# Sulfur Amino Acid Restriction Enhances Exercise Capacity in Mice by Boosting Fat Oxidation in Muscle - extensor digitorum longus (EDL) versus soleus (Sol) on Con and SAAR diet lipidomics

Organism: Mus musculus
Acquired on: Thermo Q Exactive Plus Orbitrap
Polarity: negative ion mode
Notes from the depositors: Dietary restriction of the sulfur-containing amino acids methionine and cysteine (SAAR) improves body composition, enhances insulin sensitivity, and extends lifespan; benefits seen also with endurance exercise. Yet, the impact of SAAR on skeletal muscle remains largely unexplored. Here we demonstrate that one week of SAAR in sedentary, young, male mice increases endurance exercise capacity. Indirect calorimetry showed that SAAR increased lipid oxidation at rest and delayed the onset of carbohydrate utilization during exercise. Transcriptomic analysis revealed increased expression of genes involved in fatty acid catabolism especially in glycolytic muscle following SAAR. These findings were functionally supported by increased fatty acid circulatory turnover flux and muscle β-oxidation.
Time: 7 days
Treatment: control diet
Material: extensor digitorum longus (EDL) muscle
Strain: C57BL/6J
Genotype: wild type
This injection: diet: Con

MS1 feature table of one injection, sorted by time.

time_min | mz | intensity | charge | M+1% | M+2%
10.07 | 511.437 | 1.9e5 | 1 | 40 | -
10.07 | 734.932 | 1.7e5 | - | - | -
10.07 | 335.220 | 1.6e5 | - | - | -
10.07 | 302.049 | 1.4e5 | - | - | -
10.07 | 379.229 | 1.3e5 | - | - | -
10.07 | 860.448 | 1.2e5 | - | - | -
10.07 | 793.587 | 1.2e5 | - | - | -
10.07 | 369.204 | 1.2e5 | - | - | -
10.07 | 707.427 | 1.2e5 | - | - | -
10.07 | 831.643 | 1.1e5 | - | - | -
10.07 | 817.583 | 1.1e5 | - | - | -
10.07 | 467.374 | 1.0e5 | - | - | -
10.07 | 823.620 | 9.9e4 | 1 | 75 | -
10.07 | 255.223 | 8.8e4 | - | - | -
10.07 | 871.676 | 8.8e4 | - | - | -
10.07 | 595.494 | 8.7e4 | - | - | -
10.07 | 337.194 | 8.4e4 | - | - | -
10.07 | 865.630 | 8.1e4 | - | - | -
10.09 | 760.293 | 3.1e5 | - | - | -
10.09 | 953.828 | 2.5e5 | 1 | 65 | -
10.09 | 425.400 | 2.3e5 | - | - | -
10.09 | 736.217 | 2.2e5 | - | - | -
10.09 | 404.296 | 2.2e5 | - | - | -
10.09 | 547.226 | 2.1e5 | - | - | -
10.09 | 497.421 | 1.9e5 | - | - | -
10.09 | 803.617 | 1.5e5 | 1 | 53 | 73
10.09 | 923.631 | 1.5e5 | 1 | 48 | -
10.09 | 795.587 | 1.4e5 | - | - | -
10.09 | 661.547 | 1.3e5 | - | - | -
10.09 | 451.379 | 1.3e5 | - | - | -
10.09 | 507.441 | 1.3e5 | - | - | -
10.09 | 555.442 | 1.2e5 | - | - | -
10.09 | 817.629 | 1.2e5 | 1 | 71 | -
10.09 | 239.121 | 1.1e5 | - | - | -
10.09 | 877.486 | 9.8e4 | - | - | -
10.09 | 868.534 | 8.8e4 | - | - | -
10.12 | 831.555 | 5.1e5 | 1 | 59 | 20
10.12 | 965.759 | 4.5e5 | 1 | 68 | 28
10.12 | 301.055 | 3.7e5 | - | - | -
10.12 | 789.636 | 2.7e5 | 1 | 63 | -
10.12 | 758.976 | 1.9e5 | - | - | -
10.12 | 495.442 | 1.7e5 | - | - | -
10.12 | 537.452 | 1.5e5 | 1 | 33 | -
10.12 | 525.452 | 1.5e5 | - | - | -
10.12 | 734.961 | 1.2e5 | - | - | -
10.12 | 480.414 | 1.0e5 | - | - | -
10.12 | 440.255 | 9.2e4 | - | - | -
10.12 | 788.620 | 8.1e4 | - | - | -
10.14 | 610.409 | 5.2e5 | 1 | 53 | 6
10.14 | 806.607 | 3.9e5 | 1 | 56 | 24
10.14 | 941.828 | 3.8e5 | 1 | 73 | 34
10.14 | 291.233 | 1.8e5 | - | - | -
10.14 | 367.321 | 1.6e5 | - | - | -
10.14 | 282.244 | 1.6e5 | - | - | -
10.14 | 762.928 | 1.3e5 | 3 | 206 | -
10.14 | 829.630 | 1.2e5 | 1 | 69 | -
10.14 | 817.539 | 1.2e5 | 1 | 67 | -
10.14 | 834.602 | 1.1e5 | 1 | 39 | -
10.14 | 787.620 | 1.0e5 | - | - | -
10.14 | 862.443 | 9.6e4 | - | - | -
10.14 | 484.083 | 8.9e4 | - | - | -
10.14 | 802.635 | 8.9e4 | - | - | -
10.16 | 780.590 | 3.5e5 | 1 | 75 | 40
10.16 | 747.615 | 2.5e5 | - | - | -
10.16 | 270.252 | 1.6e5 | - | - | -
10.16 | 831.491 | 1.5e5 | - | - | -
10.16 | 993.789 | 1.2e5 | - | - | -
10.16 | 785.447 | 1.1e5 | - | - | -
10.16 | 319.228 | 1.1e5 | - | - | -
10.16 | 875.484 | 8.5e4 | - | - | -
10.16 | 505.426 | 8.4e4 | - | - | -
10.19 | 372.291 | 7.9e5 | 1 | 25 | -
10.19 | 499.364 | 1.6e5 | 1 | 34 | -
10.19 | 425.218 | 1.5e5 | - | - | -
10.19 | 567.463 | 1.3e5 | 1 | 57 | -
10.19 | 405.300 | 1.0e5 | - | - | -
10.19 | 292.025 | 8.2e4 | - | - | -
10.21 | 282.252 | 1.3e5 | - | - | -
10.21 | 913.563 | 1.0e5 | 1 | 45 | -
10.23 | 421.369 | 3.4e5 | 1 | 32 | -
10.26 | 846.550 | 1.7e5 | 1 | 54 | -
10.26 | 886.508 | 1.2e5 | 1 | 57 | -
10.26 | 855.488 | 8.4e4 | - | - | -
10.28 | 505.388 | 1.1e5 | 1 | 45 | -
10.28 | 711.448 | 9.3e4 | 1 | 40 | -
10.30 | 323.221 | 4.2e5 | 1 | 18 | -
10.30 | 459.361 | 2.8e5 | 1 | 36 | 36
10.30 | 486.380 | 1.1e5 | - | - | -
10.30 | 293.249 | 9.9e4 | - | - | -
10.30 | 387.026 | 9.7e4 | - | - | -
10.33 | 904.555 | 2.3e5 | 1 | 50 | 21
10.33 | 362.284 | 1.4e5 | - | - | -
10.33 | 713.583 | 1.2e5 | 1 | 53 | -
10.33 | 776.579 | 8.3e4 | 1 | 51 | -
10.33 | 749.562 | 8.3e4 | 1 | 58 | -
10.33 | 335.179 | 8.3e4 | - | - | -
10.35 | 956.587 | 1.3e5 | 1 | 64 | 32
10.37 | 493.426 | 5.0e5 | 1 | 40 | -
10.37 | 760.588 | 3.7e5 | 1 | 48 | -
10.37 | 757.611 | 3.6e5 | 1 | 60 | -
10.37 | 733.566 | 2.5e5 | 1 | 57 | -
10.37 | 894.550 | 1.3e5 | 1 | 49 | -
10.40 | 497.291 | 2.6e5 | 1 | 34 | -
10.40 | 439.416 | 1.6e5 | 1 | 31 | -
10.40 | 836.509 | 1.5e5 | 1 | 52 | -
10.40 | 822.552 | 1.4e5 | 1 | 44 | -
10.40 | 556.422 | 1.3e5 | - | - | -
10.42 | 409.236 | 3.3e5 | 1 | 26 | -
10.42 | 283.243 | 2.2e5 | 1 | 23 | -
10.42 | 872.566 | 1.0e5 | 1 | 56 | -
10.45 | 854.519 | 4.2e5 | - | - | -
10.45 | 349.157 | 2.7e5 | 1 | 26 | -
10.45 | 461.348 | 2.4e5 | 1 | 34 | -
10.45 | 975.547 | 2.2e5 | 1 | 66 | -
10.45 | 776.620 | 1.4e5 | 1 | 40 | -
10.45 | 963.583 | 1.1e5 | 1 | 59 | -
10.45 | 337.194 | 1.0e5 | - | - | -
10.45 | 341.306 | 8.7e4 | - | - | -
10.47 | 361.236 | 4.3e5 | 1 | 23 | -
10.47 | 482.068 | 2.7e5 | 1 | 26 | 55
10.47 | 773.641 | 1.2e5 | 1 | 51 | -
10.47 | 433.332 | 1.2e5 | - | - | -
10.47 | 979.844 | 1.0e5 | 1 | 73 | -
10.47 | 555.325 | 1.0e5 | - | - | -
10.47 | 367.285 | 8.6e4 | - | - | -
10.47 | 749.597 | 8.3e4 | - | - | -
10.47 | 551.337 | 8.1e4 | - | - | -
10.52 | 746.168 | 3.9e5 | 1 | 69 | 45
10.52 | 223.028 | 3.8e5 | - | - | -
10.52 | 719.150 | 2.9e5 | 1 | 65 | 74
10.52 | 732.294 | 2.8e5 | 1 | 30 | -
10.52 | 295.264 | 2.8e5 | 1 | 21 | -
10.52 | 313.078 | 2.3e5 | - | - | -
10.52 | 339.233 | 9.0e4 | - | - | -
10.54 | 661.470 | 1.8e5 | 1 | 61 | -
10.54 | 239.060 | 1.5e5 | - | - | -
10.54 | 297.047 | 9.5e4 | - | - | -
10.56 | 437.400 | 7.6e5 | 1 | 32 | -
10.56 | 315.233 | 6.3e5 | 1 | 23 | -
10.56 | 763.466 | 3.2e5 | 1 | 63 | 33
10.56 | 467.410 | 2.5e5 | 1 | 34 | -
10.56 | 855.523 | 2.2e5 | 1 | 71 | 24
10.56 | 767.688 | 1.9e5 | 1 | 54 | -
10.56 | 355.322 | 1.0e5 | - | - | -
10.56 | 415.321 | 9.2e4 | - | - | -
10.56 | 471.260 | 8.1e4 | - | - | -
10.59 | 427.234 | 5.7e5 | 1 | 26 | -
10.59 | 861.501 | 3.0e5 | 1 | 66 | 19
10.59 | 581.479 | 2.2e5 | 1 | 46 | -
10.59 | 770.663 | 2.0e5 | 1 | 55 | -
10.59 | 669.458 | 1.7e5 | 1 | 44 | -
10.61 | 341.270 | 6.0e5 | 1 | 23 | -
10.61 | 755.475 | 5.7e5 | 1 | 51 | 14
10.61 | 220.147 | 3.9e5 | 1 | 12 | -
10.61 | 551.468 | 1.8e5 | 1 | 43 | -
10.61 | 303.406 | 1.3e5 | - | - | -
10.63 | 791.451 | 5.6e5 | 1 | 49 | 39
10.63 | 818.468 | 4.3e5 | 1 | 40 | 15
10.63 | 670.408 | 1.1e5 | - | - | -
10.63 | 383.353 | 8.2e4 | - | - | -
10.66 | 766.614 | 1.7e5 | - | - | -
10.66 | 949.604 | 1.5e5 | 1 | 69 | -
10.66 | 341.248 | 1.1e5 | - | - | -
10.66 | 665.500 | 9.8e4 | - | - | -
10.68 | 523.473 | 2.3e5 | 1 | 39 | -
10.68 | 887.619 | 1.9e5 | 1 | 74 | -
10.68 | 553.484 | 1.8e5 | 1 | 54 | -
10.68 | 643.438 | 7.9e4 | - | - | -
10.70 | 699.190 | 5.5e5 | 1 | 43 | 64
10.70 | 753.280 | 2.9e5 | 1 | 30 | -
10.70 | 586.469 | 9.0e4 | - | - | -
10.70 | 502.297 | 8.3e4 | - | - | -
10.70 | 978.526 | 8.1e4 | - | - | -
10.73 | 629.456 | 7.7e5 | 1 | 44 | 13
10.73 | 467.239 | 5.3e5 | 1 | 33 | -
10.73 | 399.221 | 4.5e5 | 1 | 24 | -
10.73 | 607.473 | 3.6e5 | 1 | 49 | 21
10.73 | 711.458 | 2.3e5 | 1 | 58 | -
10.73 | 549.242 | 2.2e5 | 1 | 32 | -
10.73 | 999.561 | 1.6e5 | - | - | -
10.73 | 443.194 | 1.5e5 | - | - | -
10.73 | 483.314 | 1.4e5 | - | - | -
10.73 | 371.220 | 1.2e5 | - | - | -
10.73 | 994.521 | 1.2e5 | - | - | -
10.73 | 580.116 | 1.1e5 | - | - | -
10.73 | 737.284 | 1.0e5 | - | - | -
10.73 | 955.677 | 1.0e5 | 1 | 62 | -
10.73 | 587.504 | 9.3e4 | - | - | -
10.73 | 377.086 | 8.7e4 | - | - | -
10.73 | 631.245 | 8.0e4 | - | - | -
10.75 | 519.311 | 4.1e5 | 1 | 30 | -
10.75 | 361.192 | 3.5e5 | 1 | 31 | 37
10.75 | 388.210 | 2.7e5 | 1 | 23 | -
10.75 | 441.267 | 2.4e5 | 1 | 33 | -
10.75 | 532.213 | 1.5e5 | - | - | -
10.75 | 468.088 | 1.3e5 | - | - | -
10.75 | 416.316 | 1.2e5 | - | - | -
10.75 | 439.379 | 9.6e4 | - | - | -
10.75 | 687.412 | 8.7e4 | - | - | -
10.77 | 661.542 | 3.3e5 | 1 | 50 | -
10.77 | 475.233 | 1.1e5 | - | - | -
10.77 | 389.306 | 8.6e4 | - | - | -
10.77 | 511.400 | 8.1e4 | - | - | -
10.80 | 325.275 | 2.7e5 | - | - | -
10.80 | 415.216 | 1.9e5 | - | - | -
10.80 | 626.271 | 1.6e5 | - | - | -
10.80 | 365.267 | 1.4e5 | - | - | -
10.80 | 543.333 | 9.3e4 | - | - | -
10.82 | 464.074 | 2.9e5 | - | - | -
10.82 | 466.071 | 2.5e5 | - | - | -
10.82 | 381.337 | 2.2e5 | - | - | -
10.82 | 859.675 | 2.2e5 | - | - | -
10.82 | 928.512 | 1.9e5 | - | - | -
10.82 | 838.523 | 1.9e5 | - | - | -
10.82 | 593.478 | 1.5e5 | - | - | -
10.82 | 307.264 | 1.5e5 | - | - | -
10.82 | 745.461 | 1.5e5 | - | - | -
10.82 | 637.469 | 1.5e5 | - | - | -
10.82 | 555.322 | 1.4e5 | - | - | -
10.82 | 241.108 | 1.3e5 | - | - | -
10.82 | 223.134 | 1.3e5 | - | - | -
10.82 | 623.525 | 1.2e5 | - | - | -
10.84 | 663.458 | 6.2e5 | 1 | 33 | -
10.84 | 613.541 | 6.1e5 | 1 | 46 | -
10.84 | 750.305 | 5.7e5 | 1 | 33 | -
10.84 | 762.633 | 5.6e5 | - | - | -
10.84 | 699.600 | 4.0e5 | - | - | -
10.84 | 983.875 | 4.0e5 | 1 | 55 | -
10.84 | 734.310 | 3.8e5 | 1 | 29 | -
10.84 | 961.566 | 3.3e5 | - | - | -
10.84 | 351.220 | 3.2e5 | - | - | -
10.84 | 726.260 | 3.0e5 | - | - | -
10.84 | 946.526 | 2.5e5 | - | - | -
10.84 | 758.614 | 2.2e5 | - | - | -
10.84 | 686.399 | 2.1e5 | - | - | -
10.84 | 516.311 | 1.2e5 | - | - | -
10.84 | 431.194 | 1.1e5 | - | - | -
10.84 | 325.166 | 1.0e5 | - | - | -
10.87 | 697.461 | 8.2e5 | 1 | 41 | -
10.87 | 420.068 | 8.0e5 | - | - | -
10.87 | 811.676 | 5.4e5 | 1 | 48 | -
10.87 | 221.889 | 4.2e5 | - | - | -
10.87 | 254.842 | 3.4e5 | - | - | -
10.87 | 472.298 | 3.2e5 | - | - | -
10.87 | 485.311 | 3.1e5 | - | - | -
10.87 | 221.155 | 3.0e5 | - | - | -
10.87 | 673.469 | 2.4e5 | - | - | -
10.87 | 991.578 | 2.3e5 | 1 | 85 | -
10.87 | 941.682 | 2.2e5 | - | - | -
10.87 | 484.213 | 2.2e5 | - | - | -
10.87 | 414.078 | 1.9e5 | - | - | -
10.87 | 719.616 | 1.2e5 | - | - | -
10.87 | 361.237 | 1.1e5 | - | - | -
10.87 | 818.499 | 1.0e5 | - | - | -
10.87 | 221.852 | 1.0e5 | - | - | -
10.87 | 409.311 | 9.7e4 | - | - | -
10.87 | 399.311 | 8.6e4 | - | - | -
10.89 | 433.113 | 7.1e5 | 1 | 14 | 54
10.89 | 741.663 | 5.9e5 | 1 | 24 | -
10.89 | 430.113 | 4.3e5 | - | - | -
10.89 | 219.891 | 4.1e5 | - | - | -
10.89 | 353.209 | 3.9e5 | - | - | -
10.89 | 432.113 | 3.8e5 | - | - | -
10.89 | 427.114 | 3.6e5 | - | - | -
10.89 | 431.112 | 3.6e5 | - | - | -
10.89 | 388.285 | 3.6e5 | 1 | 22 | -
10.89 | 236.105 | 2.9e5 | - | - | -
10.89 | 894.682 | 2.9e5 | - | - | -
10.89 | 436.206 | 2.6e5 | - | - | -
10.89 | 255.626 | 2.4e5 | - | - | -
10.89 | 215.092 | 2.3e5 | - | - | -
10.89 | 223.885 | 2.1e5 | - | - | -
10.89 | 257.139 | 1.7e5 | - | - | -
10.89 | 411.348 | 1.2e5 | - | - | -
10.89 | 676.986 | 1.1e5 | - | - | -
10.89 | 423.221 | 1.1e5 | - | - | -
10.89 | 315.189 | 8.3e4 | - | - | -
10.91 | 501.242 | 5.3e5 | 1 | 37 | -
10.91 | 256.109 | 4.7e5 | - | - | -
10.91 | 355.158 | 4.5e5 | - | - | -
10.91 | 685.395 | 4.5e5 | - | - | -
10.91 | 313.192 | 4.2e5 | - | - | -
10.91 | 893.679 | 3.1e5 | - | - | -
10.91 | 732.294 | 2.9e5 | - | - | -
10.91 | 452.419 | 2.6e5 | - | - | -
10.91 | 429.112 | 2.3e5 | - | - | -
10.91 | 975.682 | 2.2e5 | - | - | -
10.91 | 930.527 | 2.1e5 | 1 | 35 | -
10.91 | 965.759 | 2.1e5 | - | - | -
10.91 | 481.426 | 1.8e5 | - | - | -
10.91 | 283.191 | 1.7e5 | - | - | -
10.91 | 549.429 | 1.5e5 | - | - | -
10.91 | 219.855 | 1.5e5 | - | - | -
10.91 | 374.306 | 9.4e4 | - | - | -
10.91 | 315.254 | 9.0e4 | - | - | -
10.94 | 294.179 | 2.4e5 | - | - | -
10.94 | 631.422 | 2.1e5 | - | - | -
10.94 | 700.603 | 2.1e5 | - | - | -
10.94 | 779.465 | 2.0e5 | - | - | -
10.94 | 273.134 | 1.9e5 | - | - | -
10.94 | 573.488 | 1.7e5 | - | - | -
10.94 | 421.071 | 1.7e5 | - | - | -
10.94 | 664.965 | 1.6e5 | - | - | -
10.94 | 399.251 | 1.5e5 | - | - | -
10.94 | 227.093 | 1.4e5 | - | - | -
10.94 | 758.959 | 7.8e4 | - | - | -
10.96 | 850.579 | 5.3e5 | 1 | 51 | 10
10.96 | 451.415 | 5.2e5 | - | - | -
10.96 | 981.548 | 2.4e5 | 1 | 64 | 76
10.96 | 521.457 | 2.2e5 | 1 | 32 | -
10.96 | 395.194 | 2.1e5 | - | - | -
10.96 | 340.211 | 1.9e5 | - | - | -
10.96 | 751.576 | 1.6e5 | - | - | -
10.96 | 277.144 | 1.4e5 | - | - | -
10.96 | 309.101 | 1.4e5 | - | - | -
10.96 | 667.551 | 1.3e5 | - | - | -
10.96 | 300.205 | 1.2e5 | - | - | -
10.96 | 477.197 | 1.1e5 | - | - | -
10.96 | 760.293 | 1.0e5 | - | - | -
10.98 | 861.593 | 3.2e5 | 1 | 31 | -
10.98 | 435.314 | 1.7e5 | - | - | -
10.98 | 725.641 | 1.5e5 | - | - | -
10.98 | 478.253 | 1.4e5 | - | - | -
10.98 | 271.119 | 1.3e5 | - | - | -
10.98 | 978.567 | 1.2e5 | 1 | 67 | -
10.98 | 583.245 | 1.1e5 | - | - | -
10.98 | 393.267 | 1.1e5 | - | - | -
10.98 | 960.552 | 9.2e4 | - | - | -
10.98 | 565.484 | 9.2e4 | - | - | -
10.98 | 367.322 | 8.2e4 | - | - | -
10.98 | 551.468 | 8.1e4 | - | - | -
11.01 | 872.522 | 1.3e5 | - | - | -
11.01 | 309.280 | 1.1e5 | - | - | -
11.01 | 250.146 | 1.0e5 | - | - | -
11.01 | 747.556 | 9.2e4 | - | - | -
11.01 | 471.332 | 9.0e4 | - | - | -
11.03 | 880.571 | 6.1e5 | 1 | 55 | -
11.03 | 539.468 | 1.7e5 | - | - | -
11.03 | 523.473 | 1.6e5 | - | - | -
11.03 | 856.571 | 1.5e5 | 1 | 63 | -
11.03 | 330.252 | 1.1e5 | - | - | -
11.03 | 353.306 | 9.2e4 | - | - | -
11.05 | 435.384 | 3.0e5 | 1 | 32 | -
11.05 | 878.555 | 1.6e5 | - | - | -
11.05 | 459.327 | 1.5e5 | 1 | 35 | -
11.05 | 897.478 | 1.2e5 | 1 | 53 | -
11.05 | 554.313 | 1.1e5 | 1 | 47 | -
11.05 | 579.500 | 1.0e5 | 1 | 46 | -
11.05 | 201.802 | 9.8e4 | - | - | -
11.05 | 527.293 | 9.8e4 | - | - | -
11.05 | 761.591 | 9.6e4 | - | - | -
11.05 | 549.489 | 8.0e4 | - | - | -
11.05 | 836.509 | 7.9e4 | - | - | -
11.08 | 551.338 | 3.2e5 | 1 | 38 | -
11.08 | 541.501 | 2.1e5 | 1 | 34 | -
11.08 | 831.557 | 1.6e5 | - | - | -
11.08 | 567.499 | 1.1e5 | - | - | -
11.08 | 677.985 | 9.2e4 | - | - | -
11.08 | 339.291 | 8.5e4 | - | - | -
11.10 | 898.576 | 5.6e5 | 1 | 45 | 11
11.10 | 626.271 | 4.7e5 | 1 | 31 | -
11.10 | 449.254 | 3.5e5 | 1 | 25 | -
11.10 | 457.369 | 3.1e5 | 1 | 27 | -
11.10 | 485.231 | 2.4e5 | 1 | 33 | -
11.10 | 537.489 | 1.8e5 | 1 | 48 | -
11.10 | 830.555 | 1.8e5 | - | - | -
11.10 | 791.451 | 1.5e5 | 1 | 58 | 35
11.10 | 827.428 | 1.4e5 | 1 | 52 | 69
11.10 | 327.290 | 1.0e5 | - | - | -
11.10 | 219.845 | 8.7e4 | - | - | -
11.10 | 241.145 | 8.6e4 | - | - | -
11.12 | 872.566 | 7.2e5 | 1 | 56 | -
11.12 | 467.447 | 1.9e5 | - | - | -
11.12 | 344.286 | 1.9e5 | - | - | -
11.12 | 395.353 | 1.8e5 | - | - | -
11.12 | 493.345 | 1.5e5 | 1 | 41 | -
11.12 | 234.976 | 1.0e5 | - | - | -
11.12 | 854.448 | 9.8e4 | - | - | -
11.12 | 377.086 | 9.1e4 | - | - | -
11.15 | 345.282 | 7.1e5 | 1 | 21 | -
11.15 | 385.186 | 2.2e5 | 1 | 21 | -
11.15 | 567.518 | 2.1e5 | 1 | 37 | -
11.15 | 445.256 | 1.6e5 | - | - | -
11.15 | 563.505 | 1.4e5 | 1 | 47 | -
11.15 | 981.860 | 1.2e5 | 1 | 61 | -
11.15 | 347.258 | 1.2e5 | - | - | -
11.15 | 511.274 | 1.2e5 | - | - | -
11.15 | 554.386 | 1.0e5 | - | - | -
11.15 | 321.280 | 9.4e4 | - | - | -
11.15 | 839.529 | 9.2e4 | - | - | -
11.15 | 399.215 | 8.8e4 | - | - | -
11.15 | 502.346 | 7.9e4 | - | - | -
11.17 | 794.498 | 8.4e5 | 1 | 47 | -
11.17 | 466.369 | 6.0e5 | 1 | 37 | 8
11.17 | 638.441 | 2.1e5 | 1 | 39 | -
11.17 | 314.221 | 1.3e5 | - | - | -
11.17 | 922.581 | 1.1e5 | - | - | -
11.17 | 617.381 | 9.3e4 | - | - | -
11.17 | 609.510 | 9.2e4 | 1 | 51 | -
11.17 | 217.003 | 8.7e4 | - | - | -
